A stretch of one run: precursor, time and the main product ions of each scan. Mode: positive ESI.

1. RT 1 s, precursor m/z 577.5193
strong (>30%): 239.0741 265.2000 313.2062
medium (5-30%): 135.0020 149.1509 247.1732 319.3036 320.3450 321.2008 503.5009

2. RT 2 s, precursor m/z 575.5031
strong (>30%): 245.1206 263.1248 313.2075 319.1873
medium (5-30%): 149.0079 163.0551 237.1734 239.0704 339.1688 501.4857

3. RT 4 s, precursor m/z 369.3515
strong (>30%): 135.0177 147.0421 161.0661 189.0582 203.1882 233.1355 243.1511 257.1432 259.1600 287.1820

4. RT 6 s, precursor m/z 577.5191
strong (>30%): 265.1725 313.1909
medium (5-30%): 135.0341 149.0538 221.1244 239.0782 247.1616 319.2069 321.3357 503.4229

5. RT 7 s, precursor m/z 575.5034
strong (>30%): 245.1919 263.1853 313.1797 319.1809
medium (5-30%): 149.0286 237.1900 239.0891 265.2711 339.3318 501.5142

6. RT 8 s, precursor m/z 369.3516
strong (>30%): 135.0168 147.0074 161.0474 189.0733 203.0726 233.1214 243.1340 257.1568 259.2624 287.2417

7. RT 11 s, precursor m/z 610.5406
strong (>30%): 313.1899 337.2196 354.9524 575.4352
medium (5-30%): 221.0207 280.9988 311.1249 339.3266 593.0117 593.5372

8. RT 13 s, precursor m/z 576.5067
strong (>30%): 245.2316 263.1369 264.1165 265.2456 313.1929 314.2876 319.2863 320.2844 339.2805 558.2666

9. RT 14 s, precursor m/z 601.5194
strong (>30%): 263.1705 265.2722 319.2668 339.2113 527.5939 545.5309 583.4789 589.4510
medium (5-30%): 149.1652 163.1183

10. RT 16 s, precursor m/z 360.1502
strong (>30%): 324.8635 342.7177
medium (5-30%): 179.9551 198.0061 276.7567 288.8666 306.8597 324.3630
weak (<5%): 162.8932 341.7655

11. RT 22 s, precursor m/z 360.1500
strong (>30%): 315.9385 324.8940 342.7278
medium (5-30%): 180.0044 197.9712 271.9389 288.8475 306.7954 324.3534
weak (<5%): 258.7434

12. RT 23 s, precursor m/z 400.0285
strong (>30%): 382.7791
medium (5-30%): 210.8734 341.2117 356.0829 381.3059
weak (<5%): 311.2539 335.9210 340.2573 355.0025 391.1838

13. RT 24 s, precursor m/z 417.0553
strong (>30%): 119.0555 120.0133 132.9402 133.9497 329.0144 372.2789 398.1590 399.1941
medium (5-30%): 328.1679 373.1526

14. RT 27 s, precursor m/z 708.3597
strong (>30%): 646.3152 690.2347
medium (5-30%): 206.0570 628.2585
weak (<5%): 204.0325

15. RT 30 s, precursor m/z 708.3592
strong (>30%): 646.3146 690.2559
medium (5-30%): 206.0501 628.2726
weak (<5%): 204.0397 645.7648

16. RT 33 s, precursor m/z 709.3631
strong (>30%): 647.3101 691.2465
medium (5-30%): 206.0524 629.2661 692.3467
weak (<5%): 204.1209 207.0809 409.3004 411.3092 646.2520

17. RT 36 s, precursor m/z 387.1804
strong (>30%): 104.9690
medium (5-30%): 119.0693 126.8998 144.8838 262.9227 265.0068 280.9445 369.1376
weak (<5%): 96.8868 232.9582

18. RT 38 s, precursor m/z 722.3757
strong (>30%): 206.1175 705.2886
medium (5-30%): 204.1796 423.3801 425.3470 449.3128 602.4778 603.4856 686.3428 704.3096

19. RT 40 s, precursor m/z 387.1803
strong (>30%): 104.9614 280.9421
medium (5-30%): 118.9803 126.8986 262.9582 265.0135 369.2159
weak (<5%): 96.8760 144.9386 232.9285

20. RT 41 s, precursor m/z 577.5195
strong (>30%): 239.0262 265.2065 560.2635
medium (5-30%): 135.0385 149.1085 247.1535 313.2011 321.2741 503.4030 559.2988

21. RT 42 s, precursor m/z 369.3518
strong (>30%): 135.0113 147.0177 161.0396 189.0749 203.0894 233.1288 243.1195 257.1479 259.1555 287.1823

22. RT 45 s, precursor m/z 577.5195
strong (>30%): 265.1716 313.2087 560.1705
medium (5-30%): 135.0639 149.0431 151.0488 239.0599 247.2039 321.2991 503.5204

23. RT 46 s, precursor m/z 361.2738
strong (>30%): 203.0787 269.1119
medium (5-30%): 116.9958 118.9679 131.0029 133.0139 156.9886 171.0186 185.0666 287.1578

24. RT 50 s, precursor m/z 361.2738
strong (>30%): 203.1220 269.1735
medium (5-30%): 118.9770 128.9371 131.0089 132.9887 157.0033 171.0205 185.0424 287.1523

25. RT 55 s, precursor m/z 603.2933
strong (>30%): 269.1650 287.1919 361.1881 585.1819
medium (5-30%): 203.1907 265.1565 316.9868 334.9767 343.2138 441.1589

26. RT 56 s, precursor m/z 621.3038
strong (>30%): 603.2476
medium (5-30%): 269.2756 361.1614 602.6941 604.2236
weak (<5%): 277.1639 287.2683 335.0661 515.1641 585.2254

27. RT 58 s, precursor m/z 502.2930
strong (>30%): 361.1865 484.1434
medium (5-30%): 269.1683 287.1515 441.1533
weak (<5%): 360.6693 459.1604

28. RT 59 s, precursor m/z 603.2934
strong (>30%): 269.1556 287.1292 361.2011 585.1405
medium (5-30%): 265.1975 316.9998 335.0357 339.2062 343.3698 441.2767

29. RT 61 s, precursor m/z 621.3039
strong (>30%): 603.2581
medium (5-30%): 602.5630 604.2396
weak (<5%): 277.2174 321.2014 361.1664 441.2868

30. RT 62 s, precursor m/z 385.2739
strong (>30%): 90.9610 118.9985 128.9460 130.9949 132.9931 142.9734 145.0849 159.0086 169.0318 171.1177

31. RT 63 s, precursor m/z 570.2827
strong (>30%): 385.2028 552.0945
medium (5-30%): 293.1263 311.1650 465.1932 509.1609
weak (<5%): 227.1625 398.2534 534.1260 553.2261

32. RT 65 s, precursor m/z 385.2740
strong (>30%): 90.9181 104.9843 116.9647 119.0177 131.0099 132.9692 145.0082 156.9963 159.0012 171.0416

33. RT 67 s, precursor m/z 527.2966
strong (>30%): 386.2176 509.1487
medium (5-30%): 385.2184
weak (<5%): 294.2191 312.2557 466.1956 484.1620 508.2025

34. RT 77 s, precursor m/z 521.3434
strong (>30%): 183.9769 503.2746
medium (5-30%): 184.9917
weak (<5%): 502.2806

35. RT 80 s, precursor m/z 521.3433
strong (>30%): 183.9777 503.3106
medium (5-30%): 184.9952
weak (<5%): 502.3673

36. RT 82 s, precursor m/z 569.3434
strong (>30%): 183.9829 551.3193
medium (5-30%): 184.9717 550.3759

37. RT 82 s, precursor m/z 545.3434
strong (>30%): 183.9975 527.2970
medium (5-30%): 184.9814 526.3378

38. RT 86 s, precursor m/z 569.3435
strong (>30%): 183.9738 551.2928
medium (5-30%): 184.9807
weak (<5%): 550.3494

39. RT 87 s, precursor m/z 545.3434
strong (>30%): 183.9699 527.2993
medium (5-30%): 184.9951

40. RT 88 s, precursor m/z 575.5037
strong (>30%): 263.1650 313.2233 319.1982
medium (5-30%): 163.0420 175.1376 239.1311 245.1603 265.2826 339.2204 501.3926

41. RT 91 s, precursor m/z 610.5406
strong (>30%): 313.3008 354.9561 575.4135 592.9883
medium (5-30%): 267.0007 281.0070 311.2824 337.1880 339.2779 593.6017

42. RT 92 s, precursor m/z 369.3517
strong (>30%): 135.0005 147.0280 161.0497 189.0486 203.0893 233.1361 243.1523 257.1333 259.2102 287.1640

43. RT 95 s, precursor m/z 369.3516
strong (>30%): 135.0230 147.0199 161.0184 189.0457 203.0931 233.1199 243.1040 257.1023 259.1621 287.1701

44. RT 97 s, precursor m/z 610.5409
strong (>30%): 313.1876 354.9742 575.4240
medium (5-30%): 266.9505 281.0236 311.2598 337.1865 339.1784 592.4695 593.2506

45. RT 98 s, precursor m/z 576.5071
strong (>30%): 559.1647
medium (5-30%): 149.0836 263.1264 277.1583 313.2473 314.3509 319.1745 320.2151
weak (<5%): 264.2315 265.2431

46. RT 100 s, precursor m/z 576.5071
strong (>30%): 559.1453
medium (5-30%): 163.0709 245.2430 263.2187 264.2532 313.2172 314.2138 319.1699 320.3132 502.4757

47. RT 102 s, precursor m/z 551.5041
strong (>30%): 239.0714
medium (5-30%): 137.1486 151.1324 165.2154 221.1710 295.2458 315.3373 492.1902 533.4593
weak (<5%): 297.2758

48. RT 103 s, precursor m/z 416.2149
strong (>30%): 118.9937 119.9557
medium (5-30%): 126.9175 133.0262 277.9034 295.0067 296.1074
weak (<5%): 128.0479 134.0572 398.1189

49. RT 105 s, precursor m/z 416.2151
strong (>30%): 118.9935 119.9807
medium (5-30%): 126.8792 133.0022 295.0325 296.0108
weak (<5%): 134.0125 278.0433 328.0379 398.1914

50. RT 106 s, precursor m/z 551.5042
strong (>30%): 239.0877
medium (5-30%): 137.1622 151.0477 165.2164 221.1774 267.2874 295.2360 313.3354 492.1854 533.4479

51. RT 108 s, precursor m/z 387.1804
strong (>30%): 104.9754 280.9486
medium (5-30%): 96.9874 118.9441 127.0007 145.0558 263.0796 265.1454 331.2140 369.1185

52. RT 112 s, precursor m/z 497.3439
strong (>30%): 184.0037 479.2994
medium (5-30%): 184.9705

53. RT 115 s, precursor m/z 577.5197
strong (>30%): 265.1700 313.2261 560.1489
medium (5-30%): 135.1084 149.0612 221.1119 239.0015 247.1484 321.3036 503.4047

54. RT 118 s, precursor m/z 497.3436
strong (>30%): 183.9821 479.2508
medium (5-30%): 185.0671

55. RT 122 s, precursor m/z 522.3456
strong (>30%): 183.9851 504.3065
medium (5-30%): 184.9827 186.0125
weak (<5%): 461.3253 502.3040

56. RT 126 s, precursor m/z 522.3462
strong (>30%): 183.9860 504.3022
medium (5-30%): 184.9818 186.0109
weak (<5%): 461.2365 502.2942

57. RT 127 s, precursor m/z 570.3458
strong (>30%): 183.9565 552.2725
medium (5-30%): 184.9855 186.0737 509.1441
weak (<5%): 550.3896 553.3336

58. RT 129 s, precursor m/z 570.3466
strong (>30%): 183.9916 552.2951
medium (5-30%): 185.0060 185.9937 509.1817
weak (<5%): 550.3962 553.3412

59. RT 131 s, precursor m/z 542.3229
strong (>30%): 483.2114 524.2549
medium (5-30%): 184.0704

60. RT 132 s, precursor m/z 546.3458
strong (>30%): 183.9923 528.2688
medium (5-30%): 184.9713 185.9884 485.2901
weak (<5%): 526.3204 529.3163

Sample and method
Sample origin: Mus musculus
Instrument: LTQ-FT Thermo Scientific
Material: hepatocyte lipid droplets
Method: phospholipid positive mode LC-MS, FT-ICR
Treatment: fasted, normal chow diet
Genotype: wild type
Study: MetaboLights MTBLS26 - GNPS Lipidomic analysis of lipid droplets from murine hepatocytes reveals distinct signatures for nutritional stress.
